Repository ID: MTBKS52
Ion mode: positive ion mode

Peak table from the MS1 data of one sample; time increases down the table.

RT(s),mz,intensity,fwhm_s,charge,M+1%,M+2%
353,117.941,1.3e1,4,-,-,-
354,112.958,1.2e1,4,-,-,-
355,828.130,3.0e1,4,-,-,-
355,757.200,2.9e1,5,-,-,-
355,477.233,2.3e1,3,-,-,-
356,233.987,3.9e1,4,-,-,-
356,121.028,2.6e1,5,-,-,-
356,232.979,1.6e1,4,-,-,-
356,250.990,1.8e1,3,-,-,-
356,966.166,1.6e1,4,-,-,-
356,497.246,9.1e0,4,-,-,-
357,159.970,1.1e1,5,-,-,-
358,461.199,3.0e1,3,-,-,-
359,169.981,1.4e1,6,-,-,-
359,1704.959,1.3e1,4,-,-,-
360,171.991,1.9e1,8,-,-,-
360,114.970,1.4e1,4,-,-,-
360,697.180,2.6e1,4,-,-,-
360,258.891,9.1e0,4,-,-,-
362,112.957,1.4e1,5,-,-,-
362,159.967,1.1e1,7,-,-,-
362,580.134,9.1e0,3,-,-,-
364,156.967,1.7e1,5,-,-,-
364,143.961,1.3e1,5,-,-,-
365,828.123,3.3e1,6,-,-,-
365,829.133,2.8e1,4,-,-,-
365,831.143,1.6e1,4,-,-,-
365,778.208,2.9e1,4,-,-,-
365,757.209,2.5e1,4,-,-,-
365,577.113,1.7e1,3,-,-,-
365,145.931,1.2e1,4,-,-,-
366,177.054,4.7e1,7,-,-,-
366,186.959,4.5e1,10,-,-,-
366,156.972,1.5e1,4,-,-,-
366,729.189,1.3e1,4,-,-,-
367,115.967,1.9e1,8,-,-,-
368,111.520,1.1e1,3,-,-,-
368,154.989,2.2e1,5,-,-,-
369,154.993,2.1e1,15,-,-,-
369,159.963,1.2e1,3,-,-,-
369,258.889,1.2e1,6,-,-,-
370,689.208,1.8e1,4,-,-,-
370,100.512,9.1e0,5,-,-,-
371,182.982,2.3e1,5,-,-,-
371,689.208,1.8e1,4,-,-,-
372,112.962,1.4e1,3,-,-,-
372,159.968,1.3e1,4,-,-,-
372,331.080,1.0e1,4,-,-,-
373,186.959,4.5e1,8,-,-,-
374,241.888,1.8e1,10,-,-,-
374,145.936,1.4e1,6,-,-,-
375,158.007,1.4e1,3,-,-,-
375,117.942,1.0e1,3,-,-,-
375,114.971,1.5e1,10,-,-,-
376,100.507,1.3e1,19,-,-,-
377,803.201,3.8e1,6,-,-,-
378,803.214,3.9e1,4,-,-,-
378,112.964,1.3e1,6,-,-,-
379,102.091,1.0e1,11,-,-,-
381,111.986,2.3e1,17,-,-,-
381,171.996,1.5e1,6,-,-,-
381,141.963,4.9e1,5,-,-,-
381,156.970,1.7e1,3,-,-,-
382,177.058,1.2e1,6,-,-,-
382,130.009,1.0e1,19,-,-,-
384,139.991,1.9e1,17,-,-,-
384,145.931,1.3e1,5,-,-,-
384,184.985,9.6e0,3,-,-,-
386,111.983,1.7e1,6,-,-,-
387,114.970,1.2e1,6,-,-,-
388,112.966,1.3e1,3,-,-,-
388,303.887,9.1e0,6,-,-,-
389,169.978,1.9e1,9,-,-,-
389,143.959,1.2e1,5,-,-,-
389,258.887,9.1e0,5,-,-,-
390,596.148,9.9e0,4,-,-,-
391,100.507,2.1e1,11,-,-,-
392,159.970,1.3e1,5,-,-,-
392,112.014,2.6e1,3,-,-,-
393,115.968,1.8e1,19,-,-,-
393,823.341,1.4e1,4,-,-,-
393,154.990,1.4e1,4,-,-,-
394,100.510,1.3e1,7,-,-,-
394,117.938,8.8e0,6,-,-,-
397,208.945,1.0e1,7,-,-,-
398,112.017,3.4e1,23,-,-,-
399,156.968,1.4e1,5,-,-,-
402,171.994,1.4e1,3,-,-,-
402,126.962,9.1e0,5,-,-,-
403,154.992,2.3e1,8,-,-,-
404,114.973,1.7e1,5,-,-,-
404,140.993,1.0e1,6,-,-,-
405,139.990,1.5e1,7,-,-,-
406,165.989,1.0e1,6,-,-,-
406,117.938,9.2e0,6,-,-,-
407,182.981,2.2e1,3,-,-,-
410,111.988,2.0e1,7,-,-,-
411,112.018,3.2e1,13,-,-,-
412,112.962,1.6e1,8,-,-,-
413,154.987,1.9e1,5,-,-,-
413,169.981,1.9e1,6,-,-,-
414,114.972,1.3e1,9,-,-,-
414,156.969,1.1e1,7,-,-,-
415,112.014,2.9e1,2,-,-,-
416,171.992,2.3e1,10,-,-,-
416,126.964,1.1e1,5,-,-,-
416,117.965,9.1e0,4,-,-,-
417,154.991,2.3e1,14,-,-,-
417,241.886,1.4e1,11,-,-,-
417,143.959,1.2e1,7,-,-,-
417,275.894,9.1e0,6,-,-,-
418,130.012,9.1e0,9,-,-,-
419,139.991,1.8e1,6,-,-,-
419,415.157,1.5e1,6,-,-,-
420,141.961,4.9e1,29,-,-,-
423,117.954,1.0e1,5,-,-,-
423,199.992,8.9e0,5,-,-,-
423,171.998,1.5e1,8,-,-,-
423,303.885,1.0e1,6,-,-,-
424,184.989,1.3e1,8,-,-,-
425,117.934,1.1e1,4,-,-,-
426,159.965,1.2e1,8,-,-,-
426,145.932,1.3e1,6,-,-,-
427,100.508,1.3e1,6,-,-,-
427,111.523,1.1e1,3,-,-,-
428,110.018,2.4e1,22,-,-,-
428,139.022,1.1e1,4,-,-,-
429,112.959,1.6e1,5,-,-,-
429,427.261,1.2e1,4,-,-,-
430,158.002,9.1e0,3,-,-,-
431,133.103,1.3e1,5,-,-,-
431,715.377,1.1e1,3,-,-,-
431,383.156,4.7e1,5,-,-,-
431,385.158,3.2e1,4,-,-,-
431,159.117,1.7e1,2,-,-,-
431,158.007,1.4e1,3,-,-,-
432,257.192,1.9e1,6,-,-,-
432,177.127,1.6e1,5,-,-,-
432,213.152,1.2e1,5,-,-,-
433,241.888,1.3e1,11,-,-,-
433,159.967,1.3e1,7,-,-,-
434,156.970,1.4e1,4,-,-,-
435,497.146,1.7e1,7,-,-,-
437,169.975,2.0e1,3,-,-,-
437,114.970,9.6e0,5,-,-,-
438,241.885,1.6e1,4,-,-,-
439,100.508,1.9e1,25,-,-,-
439,112.960,1.4e1,10,-,-,-
440,528.147,1.5e1,3,-,-,-
440,169.979,2.3e1,5,-,-,-
440,184.985,1.2e1,5,-,-,-
441,115.966,1.9e1,17,-,-,-
441,182.959,1.0e1,4,-,-,-
441,139.988,1.8e1,9,-,-,-
442,145.933,1.2e1,10,-,-,-
443,112.516,1.1e1,9,-,-,-
443,140.993,1.0e1,3,-,-,-
443,130.009,9.1e0,5,-,-,-
444,114.967,1.4e1,2,-,-,-
446,143.963,1.4e1,5,-,-,-
446,111.520,1.1e1,11,-,-,-
447,182.982,1.8e1,7,-,-,-
447,145.932,1.2e1,6,-,-,-
448,241.885,1.8e1,3,-,-,-
449,139.992,2.3e1,7,-,-,-
451,169.984,2.0e1,5,-,-,-
452,145.929,1.3e1,2,-,-,-
452,112.958,1.3e1,7,-,-,-
452,143.957,1.3e1,7,-,-,-
453,154.991,2.3e1,13,-,-,-
454,159.112,1.8e1,2,-,-,-
454,159.964,1.3e1,8,-,-,-
454,165.130,1.2e1,4,-,-,-
454,389.161,1.1e1,5,-,-,-
454,113.015,8.7e0,5,-,-,-
455,111.982,2.9e1,18,-,-,-
455,147.117,1.7e1,8,-,-,-
455,156.968,1.5e1,4,-,-,-
455,145.935,1.0e1,4,-,-,-
455,267.064,2.0e1,4,-,-,-
455,158.003,1.5e1,4,-,-,-
457,213.152,1.2e1,5,-,-,-
458,354.238,4.6e1,6,-,-,-
458,135.119,1.4e1,4,-,-,-
458,267.069,2.2e1,3,-,-,-
458,426.178,1.5e1,4,-,-,-
459,149.137,3.3e1,3,-,-,-
460,143.958,1.1e1,4,-,-,-
460,111.984,2.8e1,12,-,-,-
460,236.941,1.3e1,5,-,-,-
461,139.989,2.1e1,11,-,-,-
461,169.981,1.6e1,5,-,-,-
461,184.981,1.3e1,6,-,-,-
462,141.959,4.5e1,10,-,-,-
462,158.004,1.2e1,5,-,-,-
463,161.132,2.1e1,7,-,-,-
463,241.888,2.0e1,10,-,-,-
464,179.145,3.0e1,6,1,20,-
464,111.520,1.4e1,22,-,-,-
464,145.931,1.0e1,8,-,-,-
